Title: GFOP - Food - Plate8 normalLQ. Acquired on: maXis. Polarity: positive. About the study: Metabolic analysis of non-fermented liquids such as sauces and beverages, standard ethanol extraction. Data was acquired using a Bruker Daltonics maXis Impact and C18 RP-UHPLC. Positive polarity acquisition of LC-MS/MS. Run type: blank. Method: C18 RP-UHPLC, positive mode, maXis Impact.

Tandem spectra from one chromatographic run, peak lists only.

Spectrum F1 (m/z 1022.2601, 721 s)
{109.1042 (4%) 133.0859 (8%) 161.1321 (3%) 177.1111 (3%) 245.2258 (9%) 263.2382 (16%) 264.2427 (3%) 307.2633 (100%) 308.2665 (26%) 309.2737 (7%) 351.2892 (3%) 548.3499 (4%) 743.4907 (3%) 789.4448 (12%) 790.4536 (4%) 791.4490 (3%) 833.4692 (3%) 884.1213 (3%) 1019.7004 (6%) 1020.0400 (15%) 1020.3724 (13%) 1020.7106 (12%)}

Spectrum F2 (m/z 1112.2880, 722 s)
{133.0864 (11%) 144.0735 (4%) 177.1111 (6%) 221.1406 (4%) 245.2288 (9%) 263.2379 (14%) 264.2425 (5%) 283.1768 (4%) 307.2640 (100%) 308.2670 (21%) 309.2727 (7%) 311.2937 (8%) 351.2823 (6%) 833.4670 (4%) 965.5615 (7%) 1108.0872 (14%) 1108.4312 (18%) 1108.7582 (16%) 1109.0938 (12%) 1109.4290 (8%) 1110.3046 (4%) 1112.2874 (90%)}

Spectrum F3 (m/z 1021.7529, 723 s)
{123.1175 (2%) 133.0848 (6%) 151.1494 (2%) 166.0895 (2%) 177.1121 (3%) 195.1276 (2%) 245.2262 (9%) 263.2355 (13%) 264.2411 (5%) 307.2634 (100%) 308.2657 (22%) 309.2752 (5%) 548.8542 (3%) 613.3375 (2%) 743.4883 (2%) 745.4218 (3%) 789.4443 (9%) 790.4538 (4%) 833.4707 (3%) 1018.7251 (3%) 1019.6990 (8%) 1020.0380 (17%)}

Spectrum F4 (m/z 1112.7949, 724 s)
{133.0871 (10%) 175.0966 (4%) 239.1435 (4%) 245.2220 (7%) 246.2339 (5%) 263.2369 (11%) 283.1750 (5%) 307.2628 (100%) 308.2652 (22%) 309.2707 (7%) 311.2912 (5%) 636.9127 (4%) 833.4434 (4%) 965.5572 (5%) 966.5497 (6%) 1108.4274 (6%) 1108.7697 (11%) 1109.0861 (9%) 1109.4272 (6%) 1109.7867 (4%) 1110.2972 (4%) 1112.7888 (96%)}

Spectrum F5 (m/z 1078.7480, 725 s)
{89.0607 (8%) 133.0828 (10%) 177.1107 (8%) 239.1491 (9%) 245.2222 (8%) 263.2384 (19%) 264.2444 (4%) 283.1749 (8%) 283.2607 (4%) 307.2638 (100%) 308.2653 (25%) 309.2772 (7%) 310.2822 (4%) 327.2064 (4%) 369.3055 (4%) 393.2155 (4%) 674.4577 (4%) 1075.2555 (5%) 1075.7626 (9%) 1076.2618 (6%) 1076.7664 (7%) 1078.7413 (45%)}

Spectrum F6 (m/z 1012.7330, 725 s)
{89.0614 (6%) 133.0855 (5%) 149.1286 (3%) 239.1520 (3%) 245.2260 (7%) 263.2363 (17%) 281.2451 (3%) 307.2634 (100%) 308.2661 (26%) 309.2692 (3%) 341.2344 (3%) 963.6191 (3%) 1009.2317 (3%) 1009.7063 (8%) 1009.7681 (4%) 1010.0357 (3%) 1010.2244 (5%) 1010.3400 (4%) 1010.3779 (4%) 1010.7022 (9%) 1011.2141 (3%) 1012.7367 (16%)}

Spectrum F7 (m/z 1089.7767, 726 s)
{89.0610 (5%) 123.1194 (4%) 133.0866 (14%) 144.0747 (3%) 147.1162 (4%) 166.0915 (3%) 177.1138 (10%) 195.1233 (4%) 239.1503 (5%) 245.2307 (6%) 263.2367 (11%) 283.1730 (6%) 307.2630 (100%) 308.2669 (21%) 309.2769 (4%) 327.1970 (4%) 351.2915 (4%) 921.5257 (7%) 1087.2832 (4%) 1087.3998 (3%) 1087.7396 (3%) 1089.7677 (41%)}

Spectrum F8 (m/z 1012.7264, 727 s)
{109.1025 (7%) 133.0859 (5%) 137.1313 (4%) 151.1488 (4%) 161.1307 (3%) 166.0940 (3%) 177.1124 (6%) 195.1249 (5%) 239.1476 (3%) 245.2315 (4%) 263.2368 (10%) 307.2632 (100%) 308.2667 (22%) 309.2684 (5%) 1009.6942 (6%) 1010.0290 (5%) 1010.2434 (4%) 1010.3585 (5%) 1010.7335 (6%) 1011.0389 (5%) 1011.2211 (5%) 1012.7391 (19%)}

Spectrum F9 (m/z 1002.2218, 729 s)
{89.0594 (2%) 95.0854 (3%) 133.0850 (8%) 137.1330 (3%) 166.0945 (5%) 188.1046 (4%) 245.2265 (6%) 263.2357 (19%) 264.2419 (2%) 307.2628 (100%) 308.2662 (24%) 309.2779 (6%) 311.2938 (3%) 319.2171 (3%) 701.3891 (5%) 745.4164 (13%) 746.4227 (3%) 789.4474 (3%) 999.3533 (3%) 1000.3543 (3%) 1000.7153 (10%) 1002.2194 (87%)}

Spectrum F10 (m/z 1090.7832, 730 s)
{89.0620 (4%) 133.0874 (10%) 144.0798 (5%) 151.1010 (4%) 177.1107 (10%) 195.1254 (6%) 223.1728 (4%) 239.1496 (6%) 245.2272 (9%) 263.2353 (17%) 264.2415 (4%) 307.2632 (100%) 308.2674 (33%) 309.2722 (5%) 311.2934 (6%) 341.2326 (4%) 921.5298 (5%) 1087.4014 (4%) 1088.7836 (4%) 1089.0802 (5%) 1089.2290 (4%) 1090.7767 (94%)}

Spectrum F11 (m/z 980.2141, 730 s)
{89.0603 (5%) 133.0855 (13%) 151.0960 (4%) 177.1130 (8%) 195.1297 (5%) 245.2248 (12%) 263.2386 (15%) 264.2398 (6%) 289.2522 (4%) 307.2618 (100%) 308.2679 (19%) 309.2756 (7%) 789.4376 (5%) 839.5721 (5%) 963.6240 (4%) 976.0276 (6%) 976.3802 (4%) 976.6976 (10%) 978.6974 (22%) 980.2068 (56%)}

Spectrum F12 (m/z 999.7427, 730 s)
{89.0616 (3%) 111.1169 (3%) 133.0860 (8%) 137.1335 (4%) 175.1507 (3%) 177.1146 (4%) 177.1610 (3%) 210.1134 (3%) 245.2266 (14%) 263.2363 (16%) 264.2421 (3%) 283.1719 (4%) 307.2629 (100%) 308.2647 (27%) 309.2776 (5%) 311.2915 (5%) 526.3403 (4%) 701.3946 (5%) 745.4168 (13%) 746.4198 (4%) 789.4420 (3%) 996.0214 (4%)}

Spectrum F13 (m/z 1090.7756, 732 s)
{89.0628 (5%) 95.0886 (3%) 97.1038 (4%) 109.1005 (5%) 133.0855 (17%) 144.0764 (4%) 166.0910 (4%) 177.1106 (5%) 245.2263 (9%) 263.2367 (14%) 264.2400 (6%) 289.2543 (4%) 307.2635 (100%) 308.2680 (19%) 309.2729 (7%) 327.2036 (4%) 810.0283 (4%) 921.5320 (4%) 922.5411 (4%) 1088.0961 (3%) 1088.7369 (4%) 1090.7784 (71%)}

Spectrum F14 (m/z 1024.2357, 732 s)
{133.0862 (7%) 134.0893 (3%) 177.1145 (4%) 245.2279 (10%) 263.2382 (19%) 307.2635 (99%) 308.2656 (26%) 309.2761 (6%) 351.2874 (3%) 548.3505 (5%) 559.3454 (3%) 671.5227 (3%) 743.4896 (3%) 789.4481 (12%) 790.4502 (4%) 833.4743 (3%) 1020.0431 (7%) 1020.3713 (7%) 1020.7050 (12%) 1021.0396 (4%) 1022.6862 (3%) 1024.2328 (100%)}

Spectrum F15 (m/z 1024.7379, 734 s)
{81.0717 (3%) 133.0874 (4%) 165.1655 (3%) 245.2267 (8%) 263.2372 (14%) 264.2385 (4%) 307.2636 (83%) 308.2659 (23%) 309.2727 (6%) 437.2386 (3%) 548.3443 (6%) 548.8568 (3%) 671.5212 (3%) 789.4470 (11%) 790.4473 (5%) 833.4708 (4%) 884.6177 (3%) 1020.7117 (3%) 1021.0295 (3%) 1022.2549 (3%) 1022.7054 (3%) 1024.7378 (100%)}

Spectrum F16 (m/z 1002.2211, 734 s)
{81.0689 (3%) 133.0863 (6%) 144.0786 (3%) 147.1208 (4%) 177.1082 (4%) 195.1197 (4%) 210.1178 (3%) 245.2261 (7%) 246.2295 (4%) 254.1486 (3%) 263.2380 (17%) 264.2392 (5%) 307.2632 (85%) 308.2685 (21%) 309.2787 (6%) 526.8430 (3%) 721.4783 (3%) 745.4184 (11%) 746.4233 (4%) 789.4551 (3%) 1000.7173 (6%) 1002.2213 (100%)}

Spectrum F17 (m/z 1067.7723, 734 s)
{89.0611 (5%) 109.1017 (5%) 133.0871 (10%) 177.1160 (6%) 195.1220 (6%) 239.1510 (6%) 245.2272 (10%) 263.2350 (16%) 289.2480 (5%) 307.2638 (100%) 308.2655 (30%) 309.2773 (5%) 592.3790 (5%) 877.5164 (6%) 878.5005 (5%) 1063.7411 (7%) 1064.0648 (27%) 1064.2782 (4%) 1064.3977 (40%) 1064.7247 (17%) 1065.0646 (16%) 1065.3976 (8%)}

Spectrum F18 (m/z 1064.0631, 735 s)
{89.0600 (6%) 109.1026 (3%) 133.0875 (9%) 175.1514 (3%) 177.1132 (10%) 239.1464 (3%) 245.2268 (10%) 263.2382 (21%) 264.2407 (3%) 290.2611 (3%) 307.2632 (100%) 308.2658 (27%) 309.2726 (5%) 592.3787 (3%) 592.8933 (5%) 877.4967 (6%) 919.6145 (3%) 1060.7562 (7%) 1061.2574 (10%) 1061.7673 (8%) 1062.2443 (10%) 1064.0681 (29%)}

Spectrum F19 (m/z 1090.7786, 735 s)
{89.0618 (4%) 133.0865 (13%) 144.0767 (5%) 177.1101 (5%) 188.1013 (4%) 195.1257 (8%) 239.1469 (4%) 245.2262 (9%) 263.2365 (14%) 264.2428 (4%) 283.1814 (4%) 307.2642 (100%) 308.2679 (23%) 309.2791 (7%) 311.2877 (4%) 369.3018 (4%) 921.5141 (8%) 1087.4091 (4%) 1087.7411 (5%) 1088.7495 (5%) 1089.0751 (4%) 1090.7767 (93%)}

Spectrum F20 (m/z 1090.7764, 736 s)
{89.0606 (5%) 97.1021 (5%) 133.0860 (12%) 166.0922 (4%) 177.1113 (5%) 195.1200 (4%) 239.1499 (4%) 245.2274 (11%) 263.2354 (14%) 264.2412 (4%) 281.2548 (4%) 307.2641 (100%) 308.2687 (19%) 309.2780 (9%) 311.2979 (6%) 395.3092 (4%) 921.5271 (5%) 922.5232 (4%) 1087.4214 (7%) 1088.4180 (5%) 1088.7758 (5%) 1090.7753 (93%)}

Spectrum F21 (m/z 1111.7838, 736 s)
{133.0889 (7%) 166.0910 (6%) 245.2265 (5%) 263.2347 (14%) 307.2628 (100%) 308.2695 (24%) 309.2784 (9%) 311.2927 (4%) 636.4108 (4%) 965.5477 (6%) 1107.7909 (8%) 1108.0869 (23%) 1108.1655 (4%) 1108.2841 (7%) 1108.4261 (20%) 1108.7571 (12%) 1109.0797 (7%) 1109.4314 (5%) 1109.7648 (5%) 1111.7885 (72%)}

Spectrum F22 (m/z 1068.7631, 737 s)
{111.1180 (4%) 133.0851 (23%) 177.1111 (4%) 195.1202 (7%) 239.1474 (8%) 245.2257 (15%) 263.2379 (21%) 264.2401 (4%) 283.1721 (4%) 307.2631 (97%) 308.2652 (30%) 309.2780 (8%) 592.3765 (6%) 877.5053 (8%) 1064.3932 (10%) 1064.7335 (12%) 1065.0643 (21%) 1065.4000 (5%) 1065.7272 (5%) 1066.7214 (8%) 1067.2461 (6%) 1068.7598 (100%)}

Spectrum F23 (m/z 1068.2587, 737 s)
{133.0868 (11%) 135.1099 (4%) 137.1315 (4%) 163.1513 (4%) 165.1628 (3%) 177.1136 (7%) 195.1229 (5%) 239.1485 (6%) 245.2290 (4%) 263.2362 (10%) 264.2334 (3%) 307.2621 (100%) 308.2674 (26%) 309.2828 (3%) 311.2971 (5%) 877.5130 (4%) 1064.0599 (13%) 1064.3989 (28%) 1064.7286 (24%) 1065.0647 (11%) 1065.4026 (8%) 1068.2584 (74%)}

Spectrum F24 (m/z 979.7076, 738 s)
{95.0872 (6%) 133.0847 (5%) 135.1158 (4%) 137.1356 (4%) 144.0767 (5%) 151.0962 (4%) 163.1486 (4%) 166.0892 (5%) 177.1125 (5%) 245.2247 (7%) 263.2412 (8%) 307.2625 (100%) 308.2693 (20%) 309.2822 (5%) 701.3973 (10%) 963.6245 (6%) 975.6852 (8%) 976.0077 (12%) 976.3531 (7%) 977.0088 (5%) 977.3593 (5%) 979.7049 (60%)}

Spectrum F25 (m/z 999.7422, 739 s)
{109.1019 (4%) 123.1142 (3%) 133.0867 (6%) 144.0772 (4%) 151.1009 (4%) 175.1510 (4%) 177.1111 (3%) 245.2262 (14%) 263.2358 (18%) 264.2410 (8%) 307.2624 (100%) 308.2653 (25%) 309.2767 (7%) 311.2978 (4%) 413.3211 (4%) 526.3401 (3%) 701.3896 (4%) 745.4164 (9%) 746.4257 (5%) 789.4514 (4%) 862.1013 (4%) 996.0162 (5%)}

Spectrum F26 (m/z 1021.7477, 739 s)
{89.0611 (2%) 133.0882 (5%) 151.1479 (3%) 195.1245 (3%) 245.2269 (7%) 263.2365 (17%) 264.2419 (4%) 307.2625 (100%) 308.2657 (20%) 333.2827 (3%) 351.2931 (3%) 363.2474 (2%) 548.3575 (3%) 789.4448 (10%) 790.4422 (5%) 833.4688 (5%) 883.6055 (3%) 884.1114 (3%) 919.5936 (2%) 1019.6981 (9%) 1020.0353 (14%) 1021.7340 (2%)}

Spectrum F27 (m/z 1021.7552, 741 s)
{133.0871 (9%) 161.1341 (4%) 163.1449 (3%) 177.1125 (4%) 245.2258 (9%) 254.1449 (3%) 263.2346 (16%) 264.2408 (3%) 307.2630 (100%) 308.2664 (22%) 309.2745 (4%) 319.2168 (3%) 351.2913 (4%) 548.3552 (7%) 789.4478 (7%) 790.4478 (4%) 833.4737 (3%) 883.6240 (3%) 884.1273 (3%) 1019.3459 (3%) 1019.7004 (5%) 1020.0390 (15%)}

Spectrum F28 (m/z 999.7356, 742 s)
{133.0866 (10%) 165.1657 (3%) 166.0910 (3%) 175.1479 (3%) 179.1840 (4%) 195.1217 (5%) 245.2252 (8%) 246.2259 (3%) 263.2368 (20%) 264.2430 (4%) 307.2648 (100%) 308.2667 (23%) 309.2755 (8%) 341.2248 (4%) 671.5277 (3%) 721.4814 (3%) 745.4124 (12%) 746.4323 (4%) 789.4464 (7%) 794.4902 (3%) 995.6896 (5%) 996.0348 (5%)}

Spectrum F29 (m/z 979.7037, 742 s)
{133.0859 (10%) 161.1328 (4%) 165.0941 (4%) 239.1484 (4%) 245.2249 (6%) 263.2399 (7%) 265.2555 (4%) 307.2622 (100%) 308.2666 (24%) 309.2716 (8%) 325.2716 (5%) 699.4655 (4%) 701.3987 (8%) 701.4694 (4%) 745.4151 (4%) 963.6219 (4%) 975.6603 (5%) 976.0126 (8%) 976.3531 (13%) 976.6807 (9%) 976.9921 (5%) 979.7047 (63%)}

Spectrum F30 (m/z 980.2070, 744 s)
{89.0607 (5%) 133.0877 (10%) 245.2294 (9%) 263.2381 (22%) 281.2450 (4%) 307.2616 (100%) 308.2684 (29%) 309.2737 (8%) 311.2888 (4%) 671.5316 (8%) 701.3958 (5%) 702.3923 (5%) 745.4184 (8%) 963.6124 (10%) 964.6247 (5%) 976.0229 (5%) 976.6620 (5%) 977.0026 (6%) 978.6995 (20%) 980.2047 (100%)}

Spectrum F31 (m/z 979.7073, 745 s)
{131.0737 (5%) 133.0870 (5%) 177.1150 (6%) 245.2262 (12%) 254.1452 (4%) 263.2372 (13%) 307.2082 (4%) 307.2637 (100%) 308.2679 (24%) 309.2765 (8%) 701.3974 (14%) 745.4229 (6%) 746.4185 (4%) 789.4205 (4%) 839.5884 (4%) 963.6178 (8%) 964.6314 (5%) 976.0029 (7%) 976.3322 (6%) 976.6904 (6%) 977.0098 (6%) 979.7056 (88%)}

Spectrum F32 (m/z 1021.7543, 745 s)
{89.0613 (4%) 109.1018 (5%) 133.0869 (6%) 137.1344 (3%) 177.1157 (4%) 245.2246 (11%) 246.2256 (3%) 263.2375 (17%) 264.2417 (5%) 307.2628 (100%) 308.2657 (24%) 309.2711 (4%) 351.2926 (4%) 548.3568 (3%) 789.4475 (14%) 790.4300 (3%) 833.4681 (3%) 883.6192 (3%) 1018.7493 (4%) 1019.3544 (3%) 1019.6987 (9%) 1020.0319 (16%)}

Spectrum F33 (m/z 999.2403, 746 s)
{95.0861 (4%) 133.0867 (7%) 137.1342 (4%) 147.1200 (3%) 166.0893 (4%) 245.2275 (8%) 246.2324 (3%) 263.2337 (12%) 264.2433 (3%) 307.2217 (6%) 307.2643 (100%) 308.2655 (20%) 309.2748 (8%) 311.2921 (4%) 613.3438 (3%) 745.4145 (12%) 746.4280 (5%) 789.4441 (3%) 995.3465 (6%) 995.6933 (4%) 996.0068 (3%) 996.3475 (3%)}

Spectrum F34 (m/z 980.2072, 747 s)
{95.0867 (5%) 97.0997 (4%) 133.0867 (7%) 137.1367 (4%) 165.0923 (6%) 177.1133 (4%) 245.2273 (8%) 263.2359 (12%) 307.2636 (100%) 308.2672 (19%) 309.2807 (6%) 373.2141 (4%) 657.3686 (4%) 701.3926 (11%) 745.4229 (5%) 789.4406 (5%) 840.0957 (4%) 963.6233 (9%) 976.3346 (6%) 976.6794 (4%) 978.7031 (16%) 980.2095 (88%)}

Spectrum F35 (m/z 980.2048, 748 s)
{95.0876 (6%) 109.1025 (4%) 133.0852 (7%) 177.1111 (6%) 245.2246 (10%) 263.2395 (10%) 307.2628 (100%) 308.2647 (24%) 309.2733 (4%) 351.2900 (6%) 701.3982 (9%) 963.6321 (6%) 976.0071 (4%) 976.3350 (5%) 976.9947 (6%) 978.6906 (11%) 980.2062 (95%)}

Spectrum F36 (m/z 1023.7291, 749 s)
{95.0845 (4%) 123.1182 (4%) 133.0855 (7%) 245.2245 (8%) 263.2378 (13%) 307.2634 (97%) 308.2662 (18%) 309.2612 (3%) 548.3531 (5%) 548.8611 (6%) 789.4460 (11%) 833.4797 (5%) 883.6255 (4%) 884.1094 (5%) 1019.6799 (4%) 1019.7321 (3%) 1020.0311 (8%) 1020.3694 (14%) 1020.7064 (11%) 1021.0450 (5%) 1021.2415 (3%) 1023.7309 (100%)}

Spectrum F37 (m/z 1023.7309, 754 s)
{133.0853 (8%) 166.0909 (3%) 195.1213 (3%) 245.2293 (11%) 263.2383 (15%) 264.2377 (5%) 307.2637 (74%) 308.2678 (22%) 309.2750 (7%) 548.3589 (3%) 671.5035 (3%) 789.4459 (11%) 790.4473 (4%) 791.4388 (3%) 834.4906 (3%) 883.6165 (4%) 1019.6872 (5%) 1020.0402 (10%) 1020.3768 (12%) 1020.7045 (6%) 1021.0322 (3%) 1023.7323 (100%)}

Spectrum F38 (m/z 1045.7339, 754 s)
{133.0841 (17%) 135.1181 (4%) 151.1459 (5%) 166.0885 (5%) 177.1117 (11%) 239.1512 (4%) 245.2269 (11%) 263.2343 (18%) 306.2561 (4%) 307.2619 (100%) 308.2683 (32%) 309.2793 (8%) 311.2938 (9%) 351.2887 (4%) 570.3707 (5%) 833.4747 (10%) 834.4827 (6%) 875.5871 (4%) 909.6617 (5%) 1043.0341 (6%) 1043.3820 (7%) 1045.7441 (91%)}

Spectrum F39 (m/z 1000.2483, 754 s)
{95.0915 (3%) 97.1022 (4%) 109.1021 (3%) 133.0858 (4%) 144.0765 (3%) 149.1341 (3%) 166.0928 (4%) 245.2284 (12%) 246.2316 (4%) 263.2368 (18%) 264.2372 (4%) 281.2443 (3%) 307.2630 (100%) 308.2677 (20%) 309.2667 (5%) 311.2901 (4%) 526.3354 (5%) 745.4255 (17%) 746.4211 (5%) 789.4518 (6%) 861.6119 (3%) 996.2303 (3%)}

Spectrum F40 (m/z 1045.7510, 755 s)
{83.0844 (4%) 89.0612 (4%) 132.1021 (4%) 133.0859 (6%) 221.1392 (4%) 245.2218 (12%) 263.2386 (21%) 264.2392 (5%) 283.1809 (5%) 307.2626 (100%) 308.2676 (15%) 309.2728 (8%) 311.2935 (5%) 325.2677 (4%) 745.4160 (4%) 833.4767 (10%) 834.4702 (5%) 905.6368 (4%) 1043.0457 (6%) 1043.7280 (5%) 1044.0420 (5%) 1045.7448 (65%)}

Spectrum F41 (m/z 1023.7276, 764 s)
{119.0874 (5%) 177.1149 (6%) 195.1255 (4%) 245.2248 (14%) 263.2372 (15%) 307.2645 (91%) 308.2660 (15%) 309.2782 (7%) 789.4510 (7%) 790.4515 (6%) 833.4867 (4%) 884.1213 (5%) 1019.7045 (5%) 1020.0339 (16%) 1020.3727 (12%) 1020.7090 (9%) 1023.7291 (100%)}

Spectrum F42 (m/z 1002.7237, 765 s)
{89.0608 (5%) 133.0884 (5%) 245.2260 (8%) 246.2304 (3%) 263.2362 (14%) 264.2349 (4%) 289.2607 (3%) 307.2640 (74%) 308.2679 (19%) 341.2328 (3%) 341.7312 (3%) 385.2609 (3%) 481.2689 (3%) 569.3139 (3%) 613.3467 (3%) 745.4151 (10%) 746.4243 (5%) 789.4441 (4%) 862.0944 (6%) 862.5985 (3%) 1000.2529 (4%) 1002.7224 (100%)}

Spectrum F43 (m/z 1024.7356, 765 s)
{123.1178 (6%) 133.0875 (5%) 137.1340 (6%) 163.1510 (5%) 177.1139 (6%) 195.1231 (7%) 245.2251 (10%) 263.2363 (17%) 264.2393 (5%) 307.2626 (69%) 308.2657 (21%) 309.2765 (5%) 311.2971 (5%) 789.4409 (13%) 790.4621 (9%) 884.1155 (6%) 1020.7147 (5%) 1021.0484 (7%) 1021.3374 (4%) 1022.7258 (6%) 1024.7340 (100%)}

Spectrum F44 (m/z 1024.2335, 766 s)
{89.0618 (6%) 133.0873 (8%) 245.2209 (5%) 263.2339 (6%) 307.2637 (52%) 308.2689 (19%) 309.2769 (5%) 789.4344 (14%) 883.6172 (6%) 1020.3922 (4%) 1020.7043 (6%) 1022.7256 (4%) 1024.2334 (100%)}

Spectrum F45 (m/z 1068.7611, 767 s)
{133.0858 (12%) 147.1161 (3%) 151.1117 (4%) 177.1111 (4%) 195.1231 (3%) 221.1337 (3%) 245.2224 (5%) 263.2372 (15%) 307.2635 (64%) 308.2646 (16%) 309.2775 (9%) 787.5342 (4%) 788.0177 (5%) 877.4942 (6%) 877.5548 (3%) 927.6499 (5%) 1064.7375 (10%) 1065.0623 (9%) 1065.2462 (4%) 1065.4106 (5%) 1067.2484 (3%) 1068.7614 (100%)}

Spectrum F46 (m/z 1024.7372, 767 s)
{133.0862 (7%) 137.1296 (5%) 177.1137 (5%) 245.2264 (9%) 263.2384 (21%) 307.2630 (71%) 308.2659 (20%) 309.2744 (6%) 311.2979 (7%) 789.4446 (12%) 883.6127 (5%) 1020.7194 (6%) 1023.2365 (5%) 1024.7357 (100%)}

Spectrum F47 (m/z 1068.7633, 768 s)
{89.0595 (4%) 133.0870 (6%) 144.0797 (3%) 149.1311 (3%) 177.1139 (3%) 195.1277 (4%) 245.2283 (8%) 263.2352 (11%) 307.2629 (57%) 308.2661 (10%) 309.2755 (5%) 745.4149 (5%) 787.5178 (6%) 788.0172 (5%) 788.5152 (5%) 877.4974 (6%) 878.5054 (5%) 1064.7296 (11%) 1065.0674 (5%) 1065.3882 (3%) 1066.3033 (3%) 1068.7603 (100%)}

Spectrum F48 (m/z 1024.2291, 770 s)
{133.0850 (13%) 144.0744 (7%) 166.0922 (5%) 245.2303 (10%) 263.2397 (19%) 289.2504 (5%) 307.2214 (5%) 307.2620 (80%) 308.2652 (14%) 309.2748 (9%) 369.2995 (5%) 789.4508 (13%) 833.4781 (9%) 883.6224 (6%) 884.1145 (5%) 1020.0179 (6%) 1020.3229 (5%) 1020.3832 (11%) 1020.7056 (9%) 1021.0417 (5%) 1022.7108 (5%) 1024.2300 (100%)}

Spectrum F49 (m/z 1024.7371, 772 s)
{123.1165 (10%) 133.0838 (21%) 166.0897 (9%) 245.2258 (14%) 263.2357 (22%) 307.2632 (90%) 308.2678 (24%) 309.2742 (16%) 311.2990 (8%) 789.4458 (16%) 884.6308 (8%) 1021.0480 (9%) 1021.3644 (8%) 1024.7346 (100%)}

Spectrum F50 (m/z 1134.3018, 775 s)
{89.0631 (5%) 133.0874 (13%) 166.0872 (4%) 188.1015 (3%) 191.1411 (5%) 239.1510 (4%) 263.2346 (11%) 307.2632 (76%) 308.2665 (10%) 309.2763 (7%) 311.2902 (5%) 325.2716 (4%) 789.4402 (4%) 1053.6016 (8%) 1129.8068 (5%) 1130.3032 (5%) 1131.3096 (4%) 1131.4170 (4%) 1131.8010 (6%) 1134.2990 (100%)}

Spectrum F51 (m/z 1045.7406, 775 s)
{133.0877 (6%) 135.1185 (4%) 137.1329 (6%) 151.1466 (4%) 177.1132 (10%) 239.1468 (5%) 245.2246 (8%) 263.2351 (20%) 283.1704 (7%) 307.2639 (100%) 308.2672 (23%) 309.2660 (8%) 311.2952 (4%) 327.2029 (6%) 570.8735 (5%) 765.5041 (6%) 766.0067 (5%) 833.4755 (8%) 834.4547 (4%) 877.4778 (4%) 1043.7277 (5%) 1045.7413 (77%)}

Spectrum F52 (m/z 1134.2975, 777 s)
{95.0861 (3%) 133.0904 (9%) 144.0739 (4%) 151.1500 (4%) 177.1102 (8%) 245.2220 (11%) 254.1391 (4%) 263.2361 (9%) 264.2398 (4%) 307.2624 (76%) 308.2690 (17%) 309.2742 (8%) 1053.6115 (8%) 1130.3256 (5%) 1130.8127 (4%) 1131.3118 (5%) 1131.4341 (5%) 1131.7958 (4%) 1132.1105 (8%) 1132.7380 (4%) 1134.2987 (100%)}

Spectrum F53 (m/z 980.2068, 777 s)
{97.1019 (3%) 161.1315 (3%) 165.0946 (3%) 245.2253 (10%) 263.2368 (13%) 307.2167 (4%) 307.2640 (79%) 308.2679 (15%) 309.2749 (5%) 311.2946 (4%) 325.2813 (3%) 504.3281 (4%) 613.3350 (3%) 701.3939 (12%) 702.4059 (4%) 745.4216 (5%) 746.4105 (5%) 963.6111 (4%) 976.3392 (6%) 976.6880 (8%) 977.0197 (4%) 980.2079 (100%)}

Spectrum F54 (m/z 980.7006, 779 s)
{89.0607 (5%) 133.0844 (6%) 188.1021 (3%) 239.1464 (3%) 245.2288 (7%) 246.2253 (3%) 263.2379 (16%) 264.2411 (6%) 283.1745 (4%) 307.2628 (100%) 308.2668 (26%) 309.2754 (3%) 504.8401 (4%) 701.3884 (17%) 702.3939 (9%) 745.4201 (7%) 839.5740 (3%) 963.6458 (5%) 977.0159 (4%) 977.3408 (3%) 978.6907 (4%) 980.7083 (88%)}

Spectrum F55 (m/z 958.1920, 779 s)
{89.0607 (6%) 123.1150 (9%) 133.0837 (13%) 245.2257 (9%) 263.2357 (12%) 307.2626 (92%) 308.2658 (18%) 309.2679 (9%) 530.4600 (6%) 657.3630 (16%) 658.3716 (5%) 671.5148 (5%) 677.4529 (7%) 701.4006 (7%) 818.0709 (6%) 919.6097 (7%) 920.6393 (5%) 956.6848 (10%) 958.1929 (100%)}

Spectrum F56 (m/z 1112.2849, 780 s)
{133.0878 (9%) 144.0773 (5%) 166.0981 (4%) 177.1101 (4%) 239.1465 (4%) 245.2312 (4%) 263.2353 (7%) 264.2416 (4%) 283.1789 (4%) 307.2638 (100%) 308.2667 (30%) 309.2791 (9%) 311.2959 (6%) 833.4680 (4%) 1009.5748 (7%) 1108.0854 (7%) 1108.4193 (10%) 1108.7531 (8%) 1109.0931 (5%) 1109.7859 (6%) 1110.7811 (5%) 1112.2827 (95%)}

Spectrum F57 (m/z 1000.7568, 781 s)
{89.0599 (3%) 95.0862 (4%) 123.1177 (5%) 133.0860 (6%) 163.1491 (3%) 177.1122 (5%) 245.2268 (12%) 246.2337 (3%) 263.2370 (20%) 281.2422 (3%) 307.2637 (100%) 308.2669 (26%) 309.2748 (4%) 369.2933 (3%) 745.4195 (8%) 746.4326 (5%) 789.4388 (5%) 862.0965 (6%) 919.5881 (3%) 998.7149 (3%) 999.0341 (3%) 1000.7433 (3%)}

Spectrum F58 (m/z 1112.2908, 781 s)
{89.0618 (4%) 133.0871 (13%) 144.0769 (6%) 166.0907 (5%) 181.1570 (3%) 188.1037 (4%) 195.1231 (4%) 245.2285 (7%) 263.2359 (12%) 307.2632 (100%) 308.2680 (20%) 309.2774 (9%) 311.2943 (5%) 658.9239 (6%) 1009.5649 (5%) 1108.0963 (5%) 1108.4287 (8%) 1108.7701 (8%) 1109.0782 (4%) 1109.4227 (4%) 1109.8193 (5%) 1112.2842 (83%)}

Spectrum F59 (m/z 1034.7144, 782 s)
{89.0621 (4%) 109.1029 (3%) 133.0851 (17%) 177.1134 (11%) 195.1212 (5%) 239.1518 (7%) 245.2268 (7%) 263.2369 (18%) 264.2426 (4%) 283.1729 (8%) 307.2621 (100%) 308.2664 (30%) 309.2717 (6%) 311.2909 (3%) 351.2879 (5%) 674.4420 (3%) 866.6323 (3%) 909.6674 (4%) 953.6857 (4%) 1031.7372 (3%) 1032.2316 (4%) 1034.7190 (38%)}

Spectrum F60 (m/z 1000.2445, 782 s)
{121.1006 (4%) 133.0853 (9%) 135.1162 (2%) 161.1304 (3%) 165.1661 (2%) 177.1133 (2%) 195.1284 (3%) 239.1501 (3%) 245.2245 (12%) 263.2367 (22%) 264.2400 (4%) 307.2634 (100%) 308.2663 (25%) 309.2734 (5%) 351.2837 (2%) 526.3361 (2%) 745.4233 (8%) 746.4316 (4%) 789.4556 (4%) 861.5985 (4%) 883.0409 (3%) 997.7012 (3%)}
